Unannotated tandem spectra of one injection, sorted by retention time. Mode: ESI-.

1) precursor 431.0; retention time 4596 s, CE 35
# large (over 15%)
413.3 / 412.3 / 281.1 / 169.0 / 384.2 / 386.2 / 385.1 / 387.4 / 402.5 / 414.1

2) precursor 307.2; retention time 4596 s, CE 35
# large (over 15%)
96.8 / 263.2 / 289.5
# small (up to 15%)
288.5 / 279.0 / 260.9 / 287.1 / 237.2

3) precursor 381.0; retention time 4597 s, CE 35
# large (over 15%)
362.3 / 337.3 / 319.4 / 363.4 / 323.3 / 321.4 / 119.0 / 313.4 / 303.3
# small (up to 15%)
381.1

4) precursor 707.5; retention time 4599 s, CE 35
# large (over 15%)
279.2 / 277.2 / 445.3 / 447.3
# small (up to 15%)
405.2 / 687.3 / 689.4 / 660.7 / 292.8 / 552.0

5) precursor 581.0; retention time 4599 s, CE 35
# large (over 15%)
281.0 / 381.1 / 534.7 / 563.1 / 331.0 / 221.9 / 536.2 / 483.9 / 557.8 / 521.6

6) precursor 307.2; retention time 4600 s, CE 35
# large (over 15%)
97.0 / 289.3 / 263.2
# small (up to 15%)
287.2 / 241.0 / 177.0 / 264.9 / 261.5 / 290.0 / 251.5

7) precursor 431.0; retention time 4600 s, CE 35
# large (over 15%)
412.4 / 413.4 / 281.0 / 386.5 / 384.1 / 168.9 / 365.1 / 395.2 / 431.0 / 387.4

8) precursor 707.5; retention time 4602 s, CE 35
# large (over 15%)
279.3 / 277.2
# small (up to 15%)
445.3 / 689.2 / 691.7 / 663.2 / 687.1 / 671.6 / 588.0 / 688.0

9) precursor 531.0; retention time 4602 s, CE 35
# large (over 15%)
331.1 / 494.4 / 281.1 / 434.3 / 381.2 / 513.2 / 435.3 / 471.4 / 458.3 / 487.2

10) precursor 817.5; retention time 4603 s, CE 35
# large (over 15%)
537.3 / 561.3 / 538.5
# small (up to 15%)
771.1 / 562.6 / 800.0 / 760.1 / 372.2 / 795.4 / 734.5

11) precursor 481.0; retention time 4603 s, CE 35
# large (over 15%)
281.0 / 463.6 / 436.9 / 331.1 / 462.7 / 434.3 / 437.5 / 219.1 / 445.4 / 245.0

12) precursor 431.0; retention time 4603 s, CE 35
# large (over 15%)
412.6 / 169.1 / 413.4 / 371.1 / 385.9 / 384.5 / 410.7 / 411.6 / 176.9 / 386.6

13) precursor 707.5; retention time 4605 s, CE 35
# large (over 15%)
279.3 / 277.3
# small (up to 15%)
447.2 / 689.1 / 698.0 / 645.2 / 445.4 / 660.8 / 663.2 / 662.5

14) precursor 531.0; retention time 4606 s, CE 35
# large (over 15%)
281.0 / 331.1 / 381.2 / 512.4 / 269.1 / 485.4 / 277.0 / 470.5 / 486.9 / 515.2

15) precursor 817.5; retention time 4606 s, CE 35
# large (over 15%)
537.4 / 561.4 / 538.5 / 580.6
# small (up to 15%)
798.0 / 783.3 / 719.5 / 692.9 / 799.4 / 796.9

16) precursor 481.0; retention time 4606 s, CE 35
# large (over 15%)
331.0 / 281.0 / 463.5 / 435.5 / 462.6 / 419.7 / 219.1 / 425.6 / 423.8 / 416.6

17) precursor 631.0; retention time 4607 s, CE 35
# large (over 15%)
612.2 / 331.0 / 281.0 / 613.1 / 601.1 / 571.3 / 269.0 / 546.6 / 382.1 / 611.2

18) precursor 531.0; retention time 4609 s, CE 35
# large (over 15%)
330.9 / 281.1 / 269.0 / 381.1 / 471.1 / 434.1 / 487.2 / 513.2 / 493.3 / 341.5

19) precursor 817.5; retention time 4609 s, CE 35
# large (over 15%)
561.4 / 537.3
# small (up to 15%)
770.8 / 538.2 / 377.3 / 562.3 / 692.3 / 576.1 / 799.6 / 555.5

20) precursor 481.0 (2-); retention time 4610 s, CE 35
# large (over 15%)
437.2 / 465.3 / 463.4 / 169.1 / 281.0 / 435.3 / 219.1 / 434.3 / 413.2 / 436.3

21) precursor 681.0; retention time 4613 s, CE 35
# large (over 15%)
662.2 / 612.9 / 634.3 / 279.4 / 636.7 / 481.0 / 417.6 / 381.0 / 281.0 / 331.1

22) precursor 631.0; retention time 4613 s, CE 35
# large (over 15%)
281.2 / 613.6 / 611.0 / 330.9 / 612.7 / 380.2 / 586.4 / 621.7 / 595.5 / 440.5

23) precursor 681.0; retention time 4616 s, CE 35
# large (over 15%)
662.9 / 636.5 / 481.0 / 635.1 / 430.9 / 612.2 / 277.6 / 331.1 / 252.3 / 381.1

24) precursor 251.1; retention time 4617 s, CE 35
# large (over 15%)
224.0 / 208.1 / 235.9 / 234.0 / 195.1 / 232.3 / 216.1 / 209.1
# small (up to 15%)
182.5 / 210.2

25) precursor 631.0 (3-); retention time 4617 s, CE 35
# large (over 15%)
587.1 / 381.1 / 529.1 / 570.2 / 612.0 / 281.0 / 431.2 / 612.7 / 474.6 / 585.4

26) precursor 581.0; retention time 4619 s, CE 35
# large (over 15%)
268.9 / 484.3 / 381.0 / 281.1 / 331.0 / 536.9 / 466.4 / 534.3 / 563.7 / 545.5

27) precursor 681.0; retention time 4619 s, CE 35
# large (over 15%)
634.4 / 637.5 / 644.5 / 662.3 / 331.0 / 381.1 / 280.6 / 481.0 / 578.1 / 663.4

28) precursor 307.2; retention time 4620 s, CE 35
# large (over 15%)
97.0 / 289.1 / 263.5
# small (up to 15%)
243.5 / 307.4 / 291.2 / 292.0 / 245.4 / 233.2 / 279.9

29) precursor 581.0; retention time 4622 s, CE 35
# large (over 15%)
331.2 / 537.5 / 281.1 / 318.9 / 168.9 / 562.1 / 563.4 / 380.6 / 461.0 / 269.0

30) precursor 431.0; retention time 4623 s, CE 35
# large (over 15%)
412.3 / 169.0 / 413.0 / 385.2 / 281.1 / 415.0 / 395.4 / 267.6 / 397.3 / 172.9

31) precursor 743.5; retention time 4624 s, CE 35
# large (over 15%)
681.1 / 509.3 / 508.3
# small (up to 15%)
699.4 / 279.2 / 507.3 / 415.3 / 727.2 / 255.5 / 278.3

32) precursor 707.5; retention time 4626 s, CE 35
# large (over 15%)
279.3 / 277.3 / 445.3
# small (up to 15%)
689.4 / 686.9 / 490.6 / 447.5 / 519.5 / 413.4 / 647.8

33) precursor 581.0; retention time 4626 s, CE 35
# large (over 15%)
534.3 / 281.0 / 381.2 / 331.2 / 560.9 / 545.4 / 535.2 / 563.6 / 484.2 / 393.3

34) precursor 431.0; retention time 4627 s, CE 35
# large (over 15%)
387.0 / 412.3 / 169.1 / 385.4 / 413.5 / 369.1 / 416.3 / 411.1 / 281.1 / 219.1

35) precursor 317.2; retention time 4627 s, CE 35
# large (over 15%)
299.2
# small (up to 15%)
272.9 / 301.2

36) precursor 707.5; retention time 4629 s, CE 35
# large (over 15%)
279.3 / 277.4
# small (up to 15%)
445.4 / 447.4 / 610.8 / 567.1 / 689.0 / 404.9 / 686.8 / 666.7

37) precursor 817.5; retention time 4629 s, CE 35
# large (over 15%)
537.3 / 561.3
# small (up to 15%)
538.2 / 778.2 / 562.3 / 579.3 / 519.0 / 771.5 / 720.1 / 799.2

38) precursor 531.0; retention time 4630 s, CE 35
# large (over 15%)
281.1 / 330.9 / 484.6 / 495.4 / 512.4 / 479.2 / 269.2 / 471.3 / 513.4 / 168.7

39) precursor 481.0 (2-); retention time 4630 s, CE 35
# large (over 15%)
281.1 / 331.1 / 463.3 / 168.9 / 437.4 / 462.3 / 452.5 / 433.3 / 325.3 / 435.5

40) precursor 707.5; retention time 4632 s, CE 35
# large (over 15%)
279.3 / 277.3
# small (up to 15%)
663.5 / 445.3 / 660.8 / 447.3 / 688.5 / 687.2 / 444.6 / 629.8

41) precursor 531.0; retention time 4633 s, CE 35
# large (over 15%)
280.9 / 434.1 / 487.2 / 381.2 / 512.5 / 486.0 / 269.1 / 331.0 / 496.3 / 494.1

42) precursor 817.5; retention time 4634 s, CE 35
# large (over 15%)
537.4 / 561.4
# small (up to 15%)
538.3 / 562.2 / 435.1 / 255.4 / 753.1 / 772.9 / 817.2 / 633.5

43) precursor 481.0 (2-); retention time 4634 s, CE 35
# large (over 15%)
281.0 / 331.1 / 168.9 / 437.4 / 341.3 / 423.3 / 413.3 / 463.6 / 436.5 / 434.3

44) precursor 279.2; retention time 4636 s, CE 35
# large (over 15%)
207.1 / 235.2 / 178.1 / 222.1
# small (up to 15%)
137.1 / 221.3 / 261.4 / 259.1 / 179.0 / 251.2

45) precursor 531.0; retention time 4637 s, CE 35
# large (over 15%)
281.2 / 487.2 / 331.1 / 434.4 / 486.5 / 494.2 / 493.2 / 219.0 / 479.0 / 381.0

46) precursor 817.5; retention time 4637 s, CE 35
# large (over 15%)
537.4 / 561.3 / 538.5
# small (up to 15%)
506.3 / 771.0 / 771.6 / 801.6 / 565.7 / 562.3 / 733.4

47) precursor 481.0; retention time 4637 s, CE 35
# large (over 15%)
169.1 / 463.4 / 331.0 / 419.4 / 444.5 / 436.8 / 281.0 / 380.3 / 435.4 / 245.1

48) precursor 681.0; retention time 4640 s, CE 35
# large (over 15%)
331.1 / 637.5 / 280.9 / 508.4 / 662.4 / 381.0 / 597.3 / 542.5 / 431.1 / 619.2

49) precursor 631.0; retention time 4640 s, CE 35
# large (over 15%)
331.0 / 381.1 / 447.4 / 603.2 / 586.1 / 612.9 / 281.1 / 607.6 / 612.1 / 431.0

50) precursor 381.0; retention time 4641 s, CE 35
# large (over 15%)
337.3 / 363.3 / 362.5 / 319.3 / 335.4 / 313.4 / 292.4 / 307.2 / 285.0
# small (up to 15%)
232.0

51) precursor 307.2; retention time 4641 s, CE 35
# large (over 15%)
97.0 / 263.2 / 289.2
# small (up to 15%)
292.0 / 274.8 / 291.2 / 134.3 / 249.3 / 239.1 / 163.0

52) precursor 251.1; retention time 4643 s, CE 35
# large (over 15%)
251.1
# small (up to 15%)
206.9 / 223.1 / 221.9 / 233.2 / 207.9 / 194.0 / 183.3 / 96.8 / 209.1

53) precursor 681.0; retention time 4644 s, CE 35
# large (over 15%)
662.9 / 369.2 / 661.5 / 637.7 / 608.4 / 295.9 / 634.1 / 420.9 / 331.0 / 269.2

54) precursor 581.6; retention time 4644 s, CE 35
# large (over 15%)
331.1 / 219.1 / 537.4 / 381.0 / 535.2 / 319.3 / 563.5 / 431.1 / 281.1 / 536.1

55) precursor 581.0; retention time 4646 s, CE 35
# large (over 15%)
281.2 / 381.2 / 331.0 / 169.1 / 319.0 / 535.1 / 534.2 / 520.5 / 536.5 / 542.2

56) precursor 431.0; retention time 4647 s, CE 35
# large (over 15%)
412.3 / 413.3 / 169.0 / 387.4 / 386.3 / 391.0 / 370.4 / 414.4 / 403.4 / 280.9

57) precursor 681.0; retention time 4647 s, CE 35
# large (over 15%)
381.1 / 637.5 / 644.4 / 280.8 / 331.2 / 663.4 / 564.9 / 649.9 / 662.2 / 492.9

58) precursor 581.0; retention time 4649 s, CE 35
# large (over 15%)
281.0 / 537.3 / 331.2 / 534.3 / 562.3 / 563.3 / 545.3 / 381.3 / 319.2 / 521.0

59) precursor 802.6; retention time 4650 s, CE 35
# large (over 15%)
742.5 / 756.4
# small (up to 15%)
784.5 / 714.0 / 607.5 / 782.0 / 714.7 / 766.5 / 536.3 / 434.7

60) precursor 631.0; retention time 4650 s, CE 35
# large (over 15%)
431.1 / 381.1 / 613.4 / 562.8 / 591.1 / 331.0 / 584.9 / 492.4 / 377.2 / 599.0

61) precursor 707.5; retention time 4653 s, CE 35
# large (over 15%)
279.2 / 277.3 / 447.3
# small (up to 15%)
445.3 / 666.9 / 685.0 / 535.3 / 381.0 / 689.1 / 564.3

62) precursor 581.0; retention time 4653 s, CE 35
# large (over 15%)
331.1 / 545.3 / 281.1 / 381.2 / 535.8 / 536.7 / 266.1 / 562.2 / 319.1 / 428.1

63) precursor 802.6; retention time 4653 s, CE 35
# large (over 15%)
742.5 / 756.5
# small (up to 15%)
472.1 / 783.1 / 784.2 / 737.2 / 721.8 / 769.7 / 785.0 / 794.1

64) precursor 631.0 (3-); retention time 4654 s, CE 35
# large (over 15%)
612.6 / 613.4 / 585.2 / 570.3 / 331.0 / 593.9 / 499.9 / 587.4 / 381.2 / 550.3

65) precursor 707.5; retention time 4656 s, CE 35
# large (over 15%)
279.3 / 277.3
# small (up to 15%)
445.5 / 447.3 / 687.9 / 690.1 / 688.9 / 637.0 / 671.4 / 240.5

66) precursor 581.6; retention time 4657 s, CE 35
# large (over 15%)
563.4 / 281.0 / 331.1 / 524.2 / 561.2 / 381.0 / 521.1 / 269.1 / 169.0 / 519.7

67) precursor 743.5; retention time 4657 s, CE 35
# large (over 15%)
681.0 / 509.3 / 508.4
# small (up to 15%)
507.5 / 727.8 / 255.4 / 484.1 / 483.2 / 724.7 / 277.4

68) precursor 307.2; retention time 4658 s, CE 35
# large (over 15%)
97.0 / 263.3 / 289.2
# small (up to 15%)
265.3 / 249.2 / 239.2 / 301.2 / 279.3 / 257.1 / 240.7

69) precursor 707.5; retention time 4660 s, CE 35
# large (over 15%)
279.4 / 277.3
# small (up to 15%)
447.2 / 445.2 / 663.1 / 687.0 / 689.7 / 661.3 / 591.6 / 233.6

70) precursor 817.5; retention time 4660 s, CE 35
# large (over 15%)
537.3 / 561.5 / 799.5 / 538.3
# small (up to 15%)
515.2 / 796.9 / 648.7 / 562.4 / 779.2 / 744.9

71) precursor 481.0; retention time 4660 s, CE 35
# large (over 15%)
280.9 / 437.4 / 331.1 / 462.3 / 421.2 / 434.1 / 463.6 / 453.1 / 423.2 / 169.1

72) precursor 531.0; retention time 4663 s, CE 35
# large (over 15%)
281.1 / 331.0 / 435.4 / 487.5 / 381.1 / 169.0 / 434.2 / 493.9 / 219.1 / 481.6

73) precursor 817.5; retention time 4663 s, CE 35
# large (over 15%)
537.4 / 561.4 / 771.2
# small (up to 15%)
279.5 / 799.7 / 448.5 / 773.1 / 391.3 / 538.5 / 773.9

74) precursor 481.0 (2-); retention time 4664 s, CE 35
# large (over 15%)
281.0 / 463.3 / 462.4 / 435.2 / 331.1 / 445.3 / 421.2 / 393.7 / 219.1 / 168.9

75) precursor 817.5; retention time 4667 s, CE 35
# large (over 15%)
537.3 / 561.2
# small (up to 15%)
538.4 / 802.2 / 771.9 / 562.4 / 614.1 / 743.2 / 579.5 / 799.6

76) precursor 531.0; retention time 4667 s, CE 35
# large (over 15%)
331.2 / 281.0 / 268.9 / 495.2 / 512.3 / 486.4 / 434.3 / 496.4 / 513.4 / 381.0

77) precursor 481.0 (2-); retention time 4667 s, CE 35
# large (over 15%)
281.1 / 168.9 / 219.0 / 331.0 / 437.4 / 435.5 / 463.2 / 462.3 / 420.3 / 464.3

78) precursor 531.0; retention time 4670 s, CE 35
# large (over 15%)
331.1 / 281.0 / 484.2 / 513.4 / 381.0 / 468.8 / 435.2 / 277.0 / 430.7 / 500.7

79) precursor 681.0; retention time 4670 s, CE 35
# large (over 15%)
637.2 / 616.6 / 623.0 / 662.4 / 381.2 / 279.2 / 431.1 / 615.0 / 255.4 / 275.2

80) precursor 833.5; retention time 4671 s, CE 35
# large (over 15%)
553.3 / 391.1 / 571.4 / 787.5 / 801.9 / 772.3 / 296.9 / 577.2 / 279.3 / 409.2

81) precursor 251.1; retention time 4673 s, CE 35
# large (over 15%)
251.1
# small (up to 15%)
207.2 / 223.2 / 222.1 / 208.1 / 209.4 / 206.0 / 235.1 / 205.0 / 193.2

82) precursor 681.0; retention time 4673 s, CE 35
# large (over 15%)
634.9 / 381.2 / 281.0 / 431.1 / 636.2 / 643.2 / 480.8 / 566.3 / 637.2 / 395.9

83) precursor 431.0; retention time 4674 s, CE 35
# large (over 15%)
412.4 / 169.1 / 413.3 / 384.7 / 414.3 / 415.3
# small (up to 15%)
386.3 / 385.4 / 281.1 / 411.4

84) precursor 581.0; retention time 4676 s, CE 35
# large (over 15%)
281.1 / 520.1 / 331.1 / 431.2 / 562.3 / 523.4 / 483.5 / 361.0 / 563.3 / 467.6

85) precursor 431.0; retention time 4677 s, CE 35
# large (over 15%)
412.2 / 413.3 / 415.2 / 386.5 / 384.1 / 411.0 / 387.4
# small (up to 15%)
431.0 / 280.9 / 371.2

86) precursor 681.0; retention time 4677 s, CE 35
# large (over 15%)
331.2 / 589.2 / 644.8 / 662.8 / 381.0 / 281.1 / 621.3 / 431.1 / 369.1 / 636.3

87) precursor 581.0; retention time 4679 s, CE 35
# large (over 15%)
281.1 / 561.6 / 331.1 / 536.6 / 563.2 / 535.5 / 537.5 / 454.1 / 485.2 / 381.0

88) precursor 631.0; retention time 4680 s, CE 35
# large (over 15%)
281.1 / 584.3 / 562.8 / 587.4 / 621.4 / 381.1 / 331.0 / 600.4 / 612.7 / 594.5

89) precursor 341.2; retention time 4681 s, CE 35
# large (over 15%)
323.2 / 297.3 / 279.4 / 295.2 / 305.4
# small (up to 15%)
325.2 / 283.1 / 278.8 / 341.2 / 185.1

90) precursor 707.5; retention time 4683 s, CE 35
# large (over 15%)
279.4 / 277.2
# small (up to 15%)
445.3 / 660.9 / 643.4 / 447.3 / 663.2 / 653.1 / 425.0 / 427.5

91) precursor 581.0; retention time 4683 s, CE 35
# large (over 15%)
563.4 / 562.6 / 281.0 / 331.0 / 381.2 / 561.0 / 430.9 / 250.0 / 573.1 / 230.8

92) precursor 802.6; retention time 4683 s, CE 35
# large (over 15%)
742.5 / 743.2
# small (up to 15%)
756.3 / 763.2 / 693.3 / 279.5 / 500.4 / 698.0 / 470.7 / 700.3

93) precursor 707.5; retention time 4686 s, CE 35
# large (over 15%)
279.3 / 277.2
# small (up to 15%)
445.3 / 689.0 / 671.5 / 447.3 / 685.6 / 695.2 / 659.0 / 663.1

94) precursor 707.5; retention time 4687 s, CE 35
# large (over 15%)
279.3 / 277.2 / 280.3 / 278.6 / 447.5 / 624.5 / 379.4 / 690.4 / 645.3 / 623.0

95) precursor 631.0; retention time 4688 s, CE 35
# large (over 15%)
587.1 / 585.2 / 505.3 / 594.9 / 562.7 / 584.3 / 613.2 / 611.8 / 381.1 / 273.3

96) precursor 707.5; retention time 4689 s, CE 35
# large (over 15%)
279.3 / 277.3
# small (up to 15%)
689.4 / 447.3 / 445.3 / 687.0 / 278.6 / 275.5 / 594.8 / 233.2

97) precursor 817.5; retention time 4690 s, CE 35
# large (over 15%)
537.3 / 538.6
# small (up to 15%)
561.1 / 562.0 / 771.2 / 487.4 / 486.4 / 799.6 / 737.4 / 279.6

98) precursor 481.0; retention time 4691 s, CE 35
# large (over 15%)
330.9 / 463.4 / 281.1 / 437.6 / 435.3 / 419.5 / 436.9 / 331.6 / 218.8 / 169.0

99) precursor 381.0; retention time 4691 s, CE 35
# large (over 15%)
337.3 / 362.3 / 363.3 / 336.0 / 381.1 / 321.3 / 365.4 / 313.2 / 323.3 / 253.2

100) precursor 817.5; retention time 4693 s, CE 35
# large (over 15%)
537.3 / 561.3
# small (up to 15%)
562.3 / 655.0 / 691.2 / 456.5 / 538.2 / 493.3 / 367.4 / 729.2

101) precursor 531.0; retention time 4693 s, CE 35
# large (over 15%)
268.9 / 512.3 / 486.2 / 281.0 / 331.0 / 513.3 / 494.1 / 483.9 / 463.1 / 458.3

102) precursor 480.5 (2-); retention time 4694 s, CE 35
# large (over 15%)
281.0 / 462.9 / 435.1 / 331.0 / 437.2 / 445.3 / 412.3 / 219.0 / 435.9 / 423.2

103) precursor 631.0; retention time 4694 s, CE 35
# large (over 15%)
584.2 / 612.4 / 331.1 / 281.0 / 594.6 / 585.2 / 591.3 / 587.3 / 586.5 / 319.0

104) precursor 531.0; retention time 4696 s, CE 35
# large (over 15%)
280.9 / 331.1 / 522.0 / 512.5 / 381.2 / 434.9 / 219.0 / 479.4 / 487.4 / 495.4

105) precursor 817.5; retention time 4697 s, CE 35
# large (over 15%)
537.4 / 561.4
# small (up to 15%)
538.3 / 772.2 / 810.7 / 773.0 / 759.4 / 799.2 / 771.4 / 560.0

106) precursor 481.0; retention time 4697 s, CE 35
# large (over 15%)
281.1 / 463.3 / 437.3 / 331.0 / 435.5 / 445.2 / 379.2 / 168.8 / 375.4 / 461.0

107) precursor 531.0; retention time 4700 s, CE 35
# large (over 15%)
331.2 / 281.1 / 513.3 / 434.4 / 381.0 / 487.2 / 494.2 / 512.2 / 495.2 / 471.2

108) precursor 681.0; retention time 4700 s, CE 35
# large (over 15%)
663.3 / 636.4 / 600.6 / 644.2 / 279.2 / 499.7 / 369.2 / 661.7 / 291.2 / 319.2

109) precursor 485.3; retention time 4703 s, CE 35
# large (over 15%)
470.3 / 471.4 / 430.4 / 422.4 / 281.2 / 428.3 / 280.3 / 429.3
# small (up to 15%)
469.6 / 468.2

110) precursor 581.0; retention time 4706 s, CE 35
# large (over 15%)
380.9 / 331.1 / 281.0 / 562.4 / 537.5 / 484.5 / 501.4 / 493.0 / 169.0 / 518.4

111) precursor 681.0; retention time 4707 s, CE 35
# large (over 15%)
622.8 / 662.2 / 275.2 / 279.3 / 430.9 / 681.3 / 618.4 / 612.6 / 369.2 / 280.9

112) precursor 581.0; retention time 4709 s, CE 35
# large (over 15%)
331.0 / 562.6 / 280.9 / 381.1 / 534.5 / 522.6 / 521.4 / 540.4 / 563.5 / 431.2

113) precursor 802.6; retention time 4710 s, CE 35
# large (over 15%)
742.6
# small (up to 15%)
756.0 / 756.8 / 686.5 / 784.3 / 391.5 / 783.0

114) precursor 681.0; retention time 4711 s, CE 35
# large (over 15%)
281.0 / 381.0 / 663.6 / 330.9 / 654.5 / 634.6 / 481.1 / 278.1 / 637.2 / 531.1

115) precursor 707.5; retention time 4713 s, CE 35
# large (over 15%)
279.2 / 277.2 / 445.3
# small (up to 15%)
688.9 / 663.0 / 429.2 / 671.3 / 455.2 / 634.3 / 661.9

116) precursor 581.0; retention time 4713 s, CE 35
# large (over 15%)
381.0 / 331.1 / 534.9 / 537.1 / 319.1 / 493.0 / 281.1 / 421.3 / 562.4 / 534.2

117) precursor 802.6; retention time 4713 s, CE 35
# large (over 15%)
742.5 / 756.5
# small (up to 15%)
714.8 / 782.0 / 316.4 / 744.0 / 783.1 / 763.2 / 723.4 / 755.8

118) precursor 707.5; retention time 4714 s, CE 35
# large (over 15%)
279.0 / 277.4 / 280.4 / 446.3 / 445.4 / 665.8
# small (up to 15%)
690.4 / 689.5 / 447.3 / 691.1

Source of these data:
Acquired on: LTQ-FT (Thermo Fisher Scientific)
Sample: blank injection
Dataset: LC-MS analysis of parsley
